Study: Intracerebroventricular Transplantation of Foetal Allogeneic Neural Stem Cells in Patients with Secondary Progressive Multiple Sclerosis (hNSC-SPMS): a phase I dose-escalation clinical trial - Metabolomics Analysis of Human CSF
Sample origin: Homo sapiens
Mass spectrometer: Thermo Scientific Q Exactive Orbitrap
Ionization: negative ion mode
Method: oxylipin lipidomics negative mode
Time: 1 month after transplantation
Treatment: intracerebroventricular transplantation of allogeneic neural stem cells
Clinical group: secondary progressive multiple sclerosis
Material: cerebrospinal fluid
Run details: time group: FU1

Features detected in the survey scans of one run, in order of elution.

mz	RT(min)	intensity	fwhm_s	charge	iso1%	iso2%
789.4674	0.76	1.3e5	4	-	-	-
168.8352	0.76	1.2e5	3	-	-	-
232.9880	0.76	1.2e5	6	-	-	-
267.9443	0.76	1.2e5	3	-	-	-
791.4649	0.76	1.2e5	4	-	-	-
172.8292	0.76	1.1e5	3	-	-	-
208.9852	0.76	1.1e5	3	-	-	-
201.0340	0.76	9.1e4	3	-	-	-
793.4616	0.76	7.8e4	3	-	-	-
470.6876	0.76	6.4e4	3	-	-	-
255.8220	0.76	2.2e5	1	-	-	-
257.8190	0.76	2.1e5	1	-	-	-
272.9914	0.76	1.9e5	8	-	-	-
255.8397	0.76	1.2e5	2	-	-	-
566.7784	0.76	9.2e4	3	-	-	-
468.6910	0.76	8.7e4	5	-	-	-
622.7399	0.76	7.1e4	3	-	-	-
214.7017	0.76	6.2e4	2	-	-	-
564.7816	0.77	1.0e5	2	-	-	-
183.0150	0.77	1.0e5	5	-	-	-
215.3610	0.77	9.2e4	3	-	-	-
281.0359	0.77	6.4e4	5	-	-	-
202.9970	0.77	5.8e4	2	-	-	-
308.0986	0.77	3.0e5	5	-	-	-
196.0960	0.77	2.8e5	2	-	-	-
157.8616	0.77	2.6e5	3	-	-	-
154.8676	0.77	2.5e5	3	-	-	-
132.8989	0.77	1.5e5	3	-	-	-
151.8730	0.77	1.4e5	2	-	-	-
227.9992	0.77	6.6e4	3	-	-	-
269.2605	0.77	4.6e4	2	-	-	-
197.5198	0.78	2.3e5	1	-	-	-
195.5272	0.78	1.9e5	1	-	-	-
156.8647	0.78	1.9e5	3	-	-	-
264.7809	0.78	1.4e5	6	-	-	-
199.5123	0.78	1.1e5	2	-	-	-
583.6668	0.78	6.7e4	4	-	-	-
177.8360	0.78	6.3e4	2	-	-	-
366.8640	0.78	6.2e4	4	-	-	-
178.8578	0.78	5.2e4	5	-	-	-
588.7270	0.78	5.2e4	2	-	-	-
614.5296	0.78	5.1e4	3	-	-	-
366.0572	0.78	5.1e4	5	-	-	-
529.7023	0.78	3.7e4	4	-	-	-
262.7839	0.78	2.4e5	5	-	-	-
200.0987	0.78	1.7e5	2	-	-	-
320.7425	0.78	9.1e4	4	-	-	-
252.9512	0.78	8.7e4	4	-	-	-
290.0881	0.78	8.4e4	5	-	-	-
368.8610	0.78	7.6e4	5	-	-	-
584.7322	0.78	7.4e4	4	-	-	-
395.8249	0.78	6.9e4	6	-	-	-
465.7522	0.78	6.8e4	4	-	-	-
114.9327	0.78	6.8e4	5	-	-	-
250.9469	0.78	6.5e4	3	-	-	-
318.7453	0.78	6.5e4	3	-	-	-
554.5737	0.78	6.3e4	3	-	-	-
118.9256	0.78	5.8e4	5	-	-	-
310.9026	0.78	5.2e4	3	-	-	-
212.0202	0.78	4.8e4	2	-	-	-
700.6499	0.78	4.8e4	2	-	-	-
702.6476	0.78	4.5e4	4	-	-	-
587.6608	0.78	4.4e4	3	-	-	-
168.0171	0.78	4.4e4	3	-	-	-
582.7349	0.78	4.3e4	4	-	-	-
223.9176	0.78	4.2e4	9	-	-	-
362.7237	0.78	3.8e4	2	-	-	-
197.5162	0.79	2.9e5	1	-	-	-
195.5236	0.79	2.5e5	1	-	-	-
250.9542	0.79	2.1e5	5	-	-	-
175.8387	0.79	2.0e5	3	-	-	-
173.8417	0.79	2.0e5	3	-	-	-
148.8627	0.79	1.7e5	5	-	-	-
260.7869	0.79	1.4e5	6	-	-	-
199.5088	0.79	1.3e5	3	-	-	-
137.8906	0.79	1.2e5	3	-	-	-
170.8468	0.79	1.2e5	3	-	-	-
526.7733	0.79	9.0e4	4	-	-	-
180.8587	0.79	8.7e4	5	-	-	-
322.7395	0.79	8.2e4	4	-	-	-
467.7493	0.79	8.0e4	4	-	-	-
528.7706	0.79	7.7e4	4	-	-	-
527.7049	0.79	7.7e4	4	-	-	-
178.8327	0.79	6.6e4	3	-	-	-
425.0709	0.79	6.4e4	3	-	-	-
346.7274	0.79	6.3e4	5	-	-	-
586.7297	0.79	6.2e4	4	-	-	-
496.6152	0.79	5.9e4	3	-	-	-
338.7148	0.79	5.8e4	5	-	-	-
438.6563	0.79	5.7e4	4	-	-	-
159.8441	0.79	5.7e4	2	-	-	-
585.6638	0.79	5.6e4	4	-	-	-
309.1022	0.79	5.2e4	2	-	-	-
308.7593	0.79	5.1e4	4	-	-	-
211.0007	0.79	4.6e4	3	-	-	-
252.9440	0.79	4.0e4	3	-	-	-
204.8247	0.79	3.6e4	3	-	-	-
166.8351	0.80	1.9e5	5	-	-	-
525.7080	0.80	1.3e5	4	-	-	-
386.8774	0.80	8.1e4	4	-	-	-
146.0447	0.80	6.9e4	5	-	-	-
642.6910	0.80	6.7e4	4	-	-	-
644.6884	0.80	6.5e4	4	-	-	-
118.8983	0.80	5.8e4	3	-	-	-
169.8331	0.80	5.5e4	3	-	-	-
224.8187	0.80	5.3e4	4	-	-	-
313.8893	0.80	4.7e4	3	-	-	-
228.8130	0.80	3.8e4	3	-	-	-
440.6536	0.80	3.8e4	2	-	-	-
409.7910	0.80	3.3e4	3	-	-	-
168.8313	0.80	1.3e5	5	-	-	-
408.8593	0.80	1.2e5	4	-	-	-
410.8562	0.80	1.1e5	5	-	-	-
388.8745	0.80	8.4e4	4	-	-	-
340.7117	0.80	6.9e4	5	-	-	-
297.9184	0.80	6.3e4	4	-	-	-
177.8590	0.80	6.1e4	5	-	-	-
524.7766	0.80	5.8e4	3	-	-	-
407.7940	0.80	4.8e4	3	-	-	-
192.9167	0.80	4.8e4	12	-	-	-
224.0314	0.80	4.7e4	6	-	-	-
110.8976	0.80	3.8e4	2	-	-	-
166.8596	0.80	3.6e4	3	-	-	-
351.8612	0.81	1.9e5	5	-	-	-
353.8582	0.81	1.7e5	5	-	-	-
147.9371	0.81	1.4e5	5	-	-	-
330.9158	0.81	1.4e5	5	-	-	-
171.0056	0.81	1.2e5	13	-	-	-
237.9149	0.81	1.2e5	10	-	-	-
350.9008	0.81	1.0e5	4	-	-	-
468.8149	0.81	1.0e5	5	-	-	-
466.8176	0.81	9.3e4	5	-	-	-
523.7111	0.81	9.2e4	4	-	-	-
352.8979	0.81	7.5e4	4	-	-	-
234.8686	0.81	6.4e4	4	-	-	-
455.7809	0.81	6.3e4	5	-	-	-
319.8784	0.81	6.2e4	4	-	-	-
373.8172	0.81	5.8e4	4	-	-	-
253.0095	0.81	4.7e4	3	-	-	-
274.1044	0.81	4.3e4	5	-	-	-
156.9663	0.81	3.8e4	3	-	-	-
315.8586	0.81	1.4e5	5	-	-	-
397.8219	0.81	8.1e4	5	-	-	-
294.8243	0.81	6.3e4	5	-	-	-
453.7839	0.81	6.1e4	4	-	-	-
149.9344	0.81	6.1e4	2	-	-	-
191.9275	0.81	5.6e4	3	-	-	-
184.9035	0.81	5.2e4	10	-	-	-
339.7132	0.81	4.6e4	3	-	-	-
350.7858	0.81	4.5e4	4	-	-	-
238.8913	0.81	4.0e4	3	-	-	-
238.8529	0.81	3.6e4	3	-	-	-
328.8040	0.81	3.4e4	2	-	-	-
330.8010	0.81	3.3e4	4	-	-	-
214.8835	0.81	3.0e4	3	-	-	-
161.8488	0.82	1.4e5	4	-	-	-
154.9176	0.82	1.1e5	6	-	-	-
182.9063	0.82	8.8e4	5	-	-	-
275.9574	0.82	8.5e4	7	-	-	-
277.9125	0.82	8.2e4	9	-	-	-
375.8141	0.82	4.7e4	5	-	-	-
181.8381	0.82	1.1e5	5	-	-	-
337.8668	0.82	8.7e4	5	-	-	-
317.8557	0.82	8.2e4	5	-	-	-
251.8634	0.82	8.2e4	2	-	-	-
219.8449	0.82	8.1e4	7	-	-	-
292.8274	0.82	6.5e4	4	-	-	-
355.8551	0.82	6.5e4	5	-	-	-
218.8524	0.82	5.5e4	1	-	-	-
217.8654	0.82	5.4e4	5	-	-	-
216.8550	0.82	4.9e4	1	-	-	-
168.8489	0.82	4.9e4	3	-	-	-
293.8767	0.82	4.8e4	4	-	-	-
140.0108	0.82	4.6e4	15	-	-	-
143.8640	0.82	4.1e4	4	-	-	-
295.8734	0.82	3.5e4	3	-	-	-
548.7844	0.82	3.4e4	1	-	-	-
228.9645	0.82	3.2e4	4	-	-	-
257.8368	0.82	2.7e4	1	-	-	-
177.8438	0.83	3.0e5	5	-	-	-
163.8457	0.83	1.3e5	4	-	-	-
352.7831	0.83	5.3e4	4	-	-	-
359.8486	0.83	5.1e4	9	-	-	-
165.8429	0.83	4.4e4	4	-	-	-
409.8198	0.83	2.6e4	3	-	-	-
411.8167	0.83	2.4e4	2	-	-	-
209.8333	0.84	1.2e5	4	-	-	-
159.8776	0.84	8.6e4	4	-	-	-
123.8766	0.84	6.3e4	6	-	-	-
141.8669	0.84	5.9e4	6	-	-	-
100.9979	0.84	5.0e4	3	-	-	-
236.8654	0.84	3.9e4	6	-	-	-
156.9148	0.84	3.7e4	3	-	-	-
241.7931	0.84	3.4e4	4	-	-	-
129.8660	0.84	1.3e5	5	-	-	-
221.8421	0.84	5.7e4	4	-	-	-
161.8747	0.84	4.7e4	4	-	-	-
259.8162	0.84	4.6e4	4	-	-	-
218.8738	0.84	3.8e4	2	-	-	-
280.8268	0.84	3.3e4	2	-	-	-
